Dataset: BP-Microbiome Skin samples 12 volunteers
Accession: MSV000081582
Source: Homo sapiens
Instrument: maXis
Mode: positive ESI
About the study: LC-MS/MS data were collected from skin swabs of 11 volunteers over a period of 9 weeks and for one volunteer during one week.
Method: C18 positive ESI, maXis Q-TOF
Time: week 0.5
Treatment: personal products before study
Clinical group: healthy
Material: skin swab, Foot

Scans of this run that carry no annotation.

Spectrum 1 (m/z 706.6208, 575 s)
226.956 511
255.232 409
257.209 284
269.250 750
283.263 999
284.272 306
286.909 320
657.841 284
704.172 284
706.618 462

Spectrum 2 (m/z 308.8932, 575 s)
82.946 386
90.976 999
92.981 403
101.074 462
138.914 487
140.908 353
181.953 386
186.103 311
240.904 378
242.843 353

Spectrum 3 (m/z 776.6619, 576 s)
233.170 334
243.177 299
273.184 303
309.280 999
326.307 321
359.872 277
446.821 294
519.331 285
775.068 285
776.663 334

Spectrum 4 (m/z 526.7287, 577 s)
115.126 500
158.966 990
184.888 999
203.913 561
208.917 500
226.954 561
286.849 526
346.786 517
362.937 517
460.779 666

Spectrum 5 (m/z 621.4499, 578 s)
168.041 141
203.164 130
216.919 155
250.951 114
285.816 126
306.901 141
407.243 118
619.436 122
619.508 126
621.451 999

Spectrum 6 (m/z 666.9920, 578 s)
115.108 488
173.153 999
174.157 527
233.176 967
243.174 496
313.198 551
327.760 503
347.290 527
442.805 496
656.995 663

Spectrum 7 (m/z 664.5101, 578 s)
115.111 863
117.092 999
173.151 984
185.134 507
269.248 704
269.719 530
326.889 545
359.265 636
389.253 522
656.489 545

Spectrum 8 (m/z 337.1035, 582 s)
133.084 333
167.920 253
168.033 281
182.960 253
224.986 249
249.137 249
274.039 263
294.938 291
309.273 366
337.106 999

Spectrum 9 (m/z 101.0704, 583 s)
82.939 130
101.069 999

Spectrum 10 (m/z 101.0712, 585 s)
100.509 341
101.071 999
101.432 104

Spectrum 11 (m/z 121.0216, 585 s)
80.947 874
103.953 999
108.517 687

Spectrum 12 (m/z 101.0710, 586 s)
82.935 230
101.071 999

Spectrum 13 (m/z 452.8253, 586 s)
85.005 585
90.979 639
174.018 684
182.895 540
184.887 585
190.022 540
216.924 999
226.953 855
284.828 540
405.359 477

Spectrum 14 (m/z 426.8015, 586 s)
82.952 320
90.976 999
184.890 453
218.154 492
256.966 351
290.852 359
310.838 663
311.855 460
312.832 328
424.204 351

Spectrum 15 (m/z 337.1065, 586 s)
82.948 351
151.092 416
158.960 194
167.917 361
184.885 231
190.912 611
197.131 278
290.056 102
319.285 620
337.108 999

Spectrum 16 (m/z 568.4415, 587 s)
141.043 298
201.081 307
216.929 264
226.953 547
300.791 283
352.797 288
361.846 279
401.852 303
550.850 322
568.439 999

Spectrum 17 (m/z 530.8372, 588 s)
85.894 621
118.974 666
141.894 477
158.964 495
171.136 558
209.912 675
226.953 999
318.036 603
325.980 513
415.780 558

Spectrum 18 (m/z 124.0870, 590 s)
84.058 57
124.086 999

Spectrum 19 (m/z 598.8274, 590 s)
141.163 328
158.964 587
199.132 360
216.922 338
226.951 999
349.906 338
352.854 312
362.924 317
432.871 301
596.819 301

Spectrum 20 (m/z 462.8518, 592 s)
90.978 703
158.963 480
190.018 348
226.954 999
228.957 355
305.158 414
327.878 368
350.884 401
352.835 361
393.270 342

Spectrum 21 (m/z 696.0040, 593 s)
115.110 449
131.087 442
214.149 435
218.926 544
226.953 999
243.943 415
272.212 530
290.245 415
583.393 442
685.536 510

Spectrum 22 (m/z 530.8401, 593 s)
158.966 783
226.951 999
254.877 220
309.888 220
352.812 249
362.924 249
417.739 286
470.891 314
485.698 263
509.743 220

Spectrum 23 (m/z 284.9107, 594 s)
90.977 387
196.972 443
216.924 999
218.917 362
228.903 508
238.880 491
240.919 500
251.915 362
262.893 604
279.907 580

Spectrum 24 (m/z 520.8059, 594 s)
90.975 596
155.145 340
158.962 474
216.923 327
226.951 999
265.254 365
268.850 429
292.988 359
352.898 423
391.372 314

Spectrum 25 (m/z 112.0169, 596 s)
89.967 999
106.010 600
110.016 700

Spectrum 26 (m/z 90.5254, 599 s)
79.017 502
79.055 43
80.050 71
88.005 130
88.022 999
89.002 139
89.023 128

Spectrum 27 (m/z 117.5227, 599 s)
82.944 714
97.134 999
99.944 415
103.966 636
114.951 467
114.968 454

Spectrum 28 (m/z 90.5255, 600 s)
79.018 556
79.202 232
82.487 199
87.006 688
88.024 999
88.173 112
88.526 542
88.837 119
90.526 417
